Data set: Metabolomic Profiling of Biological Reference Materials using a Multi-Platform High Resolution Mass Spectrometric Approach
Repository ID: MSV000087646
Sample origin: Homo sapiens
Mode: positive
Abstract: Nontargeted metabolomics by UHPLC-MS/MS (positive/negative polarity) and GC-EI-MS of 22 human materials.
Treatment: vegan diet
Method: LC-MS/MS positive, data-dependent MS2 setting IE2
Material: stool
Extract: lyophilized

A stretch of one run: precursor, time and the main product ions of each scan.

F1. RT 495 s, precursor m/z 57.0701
<pre>
53.002 : 100
</pre>

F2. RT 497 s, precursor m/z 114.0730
<pre>
72.081 : 5
72.937 : 100
73.047 : 11
90.948 : 65
91.057 : 45
108.958 : 18
</pre>

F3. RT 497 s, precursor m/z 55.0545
<pre>
51.023 : 2
53.002 : 17
53.039 : 36
55.054 : 100
</pre>

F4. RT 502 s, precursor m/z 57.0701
<pre>
53.003 : 100
53.998 : 21
</pre>

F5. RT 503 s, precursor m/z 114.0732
<pre>
68.049 : 3
71.029 : 7
72.081 : 4
72.937 : 100
73.047 : 12
80.034 : 3
90.948 : 66
91.057 : 49
108.958 : 17
</pre>

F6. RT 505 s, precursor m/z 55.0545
<pre>
51.023 : 2
53.003 : 15
53.039 : 42
55.055 : 100
</pre>

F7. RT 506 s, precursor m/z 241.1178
<pre>
70.065 : 10
84.081 : 6
100.076 : 17
114.891 : 3
124.039 : 6
142.050 : 4
152.070 : 12
167.034 : 7
173.820 : 3
177.102 : 15
178.086 : 4
183.803 : 3
195.113 : 7
195.149 : 4
197.091 : 8
205.097 : 4
206.082 : 7
213.125 : 4
223.108 : 36
223.144 : 5
224.055 : 7
241.120 : 100
</pre>

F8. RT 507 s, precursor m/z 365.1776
<pre>
115.858 : 1
139.180 : 1
164.071 : 1
166.050 : 1
287.099 : 1
319.128 : 1
329.108 : 1
347.123 : 11
347.166 : 44
365.176 : 100
</pre>

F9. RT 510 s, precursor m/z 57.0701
<pre>
53.003 : 100
</pre>

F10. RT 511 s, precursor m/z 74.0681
<pre>
56.050 : 24
56.058 : 100
57.034 : 12
59.063 : 4
59.521 : 18
60.022 : 9
67.005 : 4
68.526 : 16
71.029 : 19
72.028 : 4
74.068 : 31
</pre>

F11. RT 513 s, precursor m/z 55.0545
<pre>
51.023 : 2
53.002 : 15
53.039 : 38
55.055 : 100
</pre>

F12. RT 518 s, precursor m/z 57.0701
<pre>
53.002 : 100
</pre>

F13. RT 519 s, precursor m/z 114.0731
<pre>
68.050 : 3
69.070 : 2
70.065 : 4
72.081 : 7
72.937 : 100
73.047 : 13
79.054 : 2
80.049 : 3
90.948 : 63
91.057 : 61
96.081 : 2
108.958 : 15
</pre>

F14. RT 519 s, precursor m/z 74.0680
<pre>
52.601 : 4
56.050 : 17
56.058 : 100
57.034 : 15
59.521 : 13
60.520 : 5
62.140 : 5
68.526 : 17
69.027 : 5
69.525 : 8
71.029 : 8
71.529 : 9
74.068 : 20
</pre>

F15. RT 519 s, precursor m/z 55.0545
<pre>
51.016 : 1
51.023 : 1
53.003 : 15
53.039 : 34
55.055 : 100
</pre>

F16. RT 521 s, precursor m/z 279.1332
<pre>
70.065 : 3
86.060 : 5
132.081 : 3
147.091 : 98
149.023 : 6
163.038 : 5
166.085 : 3
170.067 : 2
219.065 : 3
235.180 : 6
261.123 : 36
279.132 : 100
</pre>

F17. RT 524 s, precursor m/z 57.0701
<pre>
53.003 : 100
</pre>

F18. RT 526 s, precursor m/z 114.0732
<pre>
68.049 : 3
69.070 : 4
71.029 : 2
72.081 : 6
72.937 : 100
73.047 : 16
79.054 : 4
90.948 : 62
91.057 : 64
93.036 : 2
96.081 : 3
108.958 : 18
</pre>

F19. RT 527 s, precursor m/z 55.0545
<pre>
51.023 : 2
53.003 : 16
53.039 : 35
55.055 : 100
</pre>

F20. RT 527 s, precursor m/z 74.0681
<pre>
56.050 : 17
56.058 : 100
57.034 : 10
59.521 : 17
60.022 : 7
60.520 : 6
68.526 : 16
69.570 : 4
70.011 : 4
71.029 : 8
71.529 : 4
74.068 : 20
</pre>

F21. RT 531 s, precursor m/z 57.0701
<pre>
53.003 : 100
</pre>

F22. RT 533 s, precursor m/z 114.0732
<pre>
68.049 : 3
72.081 : 6
72.937 : 100
73.047 : 20
90.948 : 70
91.057 : 80
108.958 : 17
</pre>

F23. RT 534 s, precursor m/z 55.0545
<pre>
51.023 : 1
53.003 : 17
53.039 : 36
55.055 : 100
</pre>

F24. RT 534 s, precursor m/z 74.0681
<pre>
56.050 : 20
56.058 : 100
57.034 : 10
57.070 : 4
59.521 : 20
60.022 : 6
61.956 : 4
68.527 : 11
71.029 : 7
74.068 : 27
</pre>

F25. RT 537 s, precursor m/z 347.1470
<pre>
138.055 : 20
164.070 : 19
166.050 : 41
182.081 : 54
226.086 : 34
240.102 : 12
241.097 : 30
256.097 : 14
258.112 : 9
267.112 : 16
268.096 : 50
269.092 : 50
283.107 : 23
284.092 : 11
286.107 : 47
287.102 : 100
293.091 : 9
301.117 : 85
311.102 : 40
312.086 : 5
319.128 : 40
329.113 : 41
</pre>

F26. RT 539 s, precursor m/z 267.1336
<pre>
82.066 : 2
89.059 : 3
92.079 : 2
146.096 : 4
148.112 : 19
163.051 : 2
163.087 : 2
163.123 : 6
175.123 : 3
191.118 : 4
192.101 : 9
195.113 : 5
201.102 : 4
203.118 : 16
206.116 : 2
208.120 : 4
219.113 : 23
221.128 : 7
231.113 : 29
235.108 : 4
249.122 : 12
267.132 : 100
</pre>

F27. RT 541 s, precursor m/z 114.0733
<pre>
68.049 : 3
71.029 : 3
72.081 : 6
72.937 : 100
73.047 : 19
90.948 : 63
91.057 : 81
108.958 : 17
</pre>

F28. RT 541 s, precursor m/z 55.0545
<pre>
51.023 : 1
53.003 : 19
53.039 : 37
55.054 : 100
</pre>

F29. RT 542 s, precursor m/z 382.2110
<pre>
53.920 : 4
197.102 : 100
223.107 : 43
251.101 : 7
346.126 : 8
</pre>

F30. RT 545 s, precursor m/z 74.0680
<pre>
56.050 : 18
56.058 : 100
57.034 : 10
59.521 : 13
60.022 : 3
66.632 : 4
68.526 : 9
71.029 : 12
74.068 : 31
</pre>

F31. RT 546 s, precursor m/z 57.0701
<pre>
53.002 : 100
</pre>

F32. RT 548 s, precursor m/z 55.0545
<pre>
51.023 : 2
53.002 : 15
53.039 : 35
55.054 : 100
</pre>

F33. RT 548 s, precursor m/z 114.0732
<pre>
68.049 : 2
71.029 : 3
72.081 : 6
72.937 : 100
73.047 : 23
90.948 : 67
91.057 : 92
108.958 : 19
114.073 : 3
</pre>

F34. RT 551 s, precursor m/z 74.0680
<pre>
56.050 : 20
56.058 : 100
57.034 : 11
59.521 : 17
60.520 : 7
68.526 : 13
69.027 : 6
71.029 : 16
74.068 : 25
</pre>

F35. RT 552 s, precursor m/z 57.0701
<pre>
53.002 : 100
</pre>

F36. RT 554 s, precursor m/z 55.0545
<pre>
51.006 : 1
51.023 : 2
53.002 : 18
53.039 : 34
55.054 : 100
</pre>

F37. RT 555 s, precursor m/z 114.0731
<pre>
68.050 : 3
71.029 : 3
72.081 : 6
72.937 : 95
73.047 : 22
90.948 : 59
91.057 : 100
108.958 : 16
114.074 : 2
</pre>

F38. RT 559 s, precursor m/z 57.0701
<pre>
53.002 : 100
</pre>

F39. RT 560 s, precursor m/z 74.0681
<pre>
54.227 : 3
55.380 : 4
56.050 : 20
56.058 : 100
57.034 : 6
58.131 : 4
59.521 : 28
60.520 : 5
65.649 : 4
68.526 : 5
71.029 : 11
74.068 : 30
</pre>

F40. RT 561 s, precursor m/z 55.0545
<pre>
51.023 : 2
53.003 : 15
53.039 : 36
55.054 : 100
</pre>

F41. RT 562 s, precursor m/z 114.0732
<pre>
68.050 : 4
71.029 : 3
72.081 : 7
72.937 : 86
73.047 : 21
79.021 : 2
90.948 : 57
91.057 : 100
93.036 : 2
108.958 : 13
</pre>

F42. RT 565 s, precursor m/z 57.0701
<pre>
53.002 : 100
</pre>

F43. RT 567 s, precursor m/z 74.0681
<pre>
54.042 : 4
56.050 : 15
56.058 : 100
57.034 : 13
59.521 : 21
68.526 : 9
71.029 : 13
74.068 : 20
</pre>

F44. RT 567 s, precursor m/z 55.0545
<pre>
51.023 : 2
53.002 : 18
53.039 : 37
55.055 : 100
</pre>

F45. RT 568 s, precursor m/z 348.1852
<pre>
112.112 : 2
123.044 : 100
124.047 : 4
129.138 : 3
137.059 : 4
165.055 : 9
215.069 : 2
222.112 : 28
232.097 : 6
258.151 : 3
266.162 : 10
293.185 : 36
294.189 : 4
</pre>

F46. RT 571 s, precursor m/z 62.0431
<pre>
62.037 : 67
62.043 : 100
</pre>

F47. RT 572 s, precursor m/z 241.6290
<pre>
60.045 : 4
76.979 : 5
81.033 : 4
89.060 : 23
131.062 : 6
144.071 : 23
145.005 : 6
147.002 : 6
153.076 : 4
166.083 : 22
175.088 : 5
182.978 : 100
188.096 : 20
191.076 : 6
197.102 : 14
210.110 : 6
217.092 : 9
219.115 : 49
220.114 : 13
223.060 : 20
224.005 : 26
224.063 : 6
</pre>

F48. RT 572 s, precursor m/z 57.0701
<pre>
53.003 : 100
</pre>

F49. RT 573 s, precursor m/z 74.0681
<pre>
50.757 : 4
54.185 : 3
56.050 : 23
56.058 : 100
57.034 : 9
57.722 : 4
58.998 : 5
59.521 : 21
60.520 : 5
65.806 : 4
68.526 : 13
69.525 : 7
71.029 : 18
74.068 : 28
</pre>

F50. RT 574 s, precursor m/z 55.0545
<pre>
51.023 : 2
51.147 : 1
53.003 : 18
53.039 : 37
55.055 : 100
</pre>

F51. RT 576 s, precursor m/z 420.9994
<pre>
60.070 : 1
185.041 : 1
203.008 : 1
205.005 : 1
221.018 : 21
223.015 : 9
238.984 : 10
240.981 : 22
418.234 : 1
421.000 : 100
</pre>

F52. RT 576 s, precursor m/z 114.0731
<pre>
68.050 : 2
69.070 : 4
71.029 : 4
72.081 : 5
72.937 : 76
73.047 : 26
90.948 : 48
91.057 : 100
93.036 : 2
108.958 : 13
</pre>

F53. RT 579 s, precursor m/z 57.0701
<pre>
53.002 : 100
</pre>

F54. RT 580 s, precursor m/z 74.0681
<pre>
50.909 : 4
56.050 : 18
56.058 : 100
57.034 : 10
57.045 : 4
58.998 : 4
59.521 : 27
68.526 : 19
71.029 : 14
72.282 : 4
74.068 : 29
</pre>

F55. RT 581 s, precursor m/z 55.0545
<pre>
51.023 : 2
53.002 : 15
53.039 : 39
55.054 : 100
</pre>

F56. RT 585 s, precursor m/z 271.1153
<pre>
89.060 : 8
161.064 : 7
183.078 : 8
196.086 : 6
205.091 : 6
209.115 : 4
218.098 : 5
227.104 : 18
233.069 : 7
249.117 : 100
251.081 : 7
</pre>

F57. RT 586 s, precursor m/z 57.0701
<pre>
53.002 : 100
</pre>

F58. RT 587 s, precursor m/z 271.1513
<pre>
57.011 : 1
66.045 : 1
89.059 : 1
111.978 : 1
171.101 : 1
183.079 : 1
213.100 : 1
230.011 : 1
248.022 : 9
249.117 : 7
266.033 : 17
266.060 : 1
271.153 : 100
</pre>

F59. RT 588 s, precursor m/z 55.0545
<pre>
51.023 : 2
53.002 : 16
53.039 : 36
55.055 : 100
</pre>

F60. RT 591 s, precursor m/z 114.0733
<pre>
68.049 : 3
71.029 : 3
72.081 : 6
72.937 : 61
73.047 : 23
90.948 : 38
91.057 : 100
93.037 : 2
108.958 : 10
</pre>

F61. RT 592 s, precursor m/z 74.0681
<pre>
50.942 : 4
54.042 : 5
54.996 : 5
55.468 : 4
56.050 : 14
56.058 : 100
56.974 : 5
57.034 : 9
59.282 : 4
59.521 : 24
59.958 : 4
60.022 : 5
60.520 : 10
61.120 : 4
61.404 : 5
68.526 : 12
71.029 : 14
71.530 : 6
74.068 : 26
</pre>

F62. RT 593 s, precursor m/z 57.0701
<pre>
53.002 : 100
</pre>

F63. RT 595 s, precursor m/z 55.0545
<pre>
51.023 : 1
53.003 : 17
53.039 : 38
55.055 : 100
</pre>
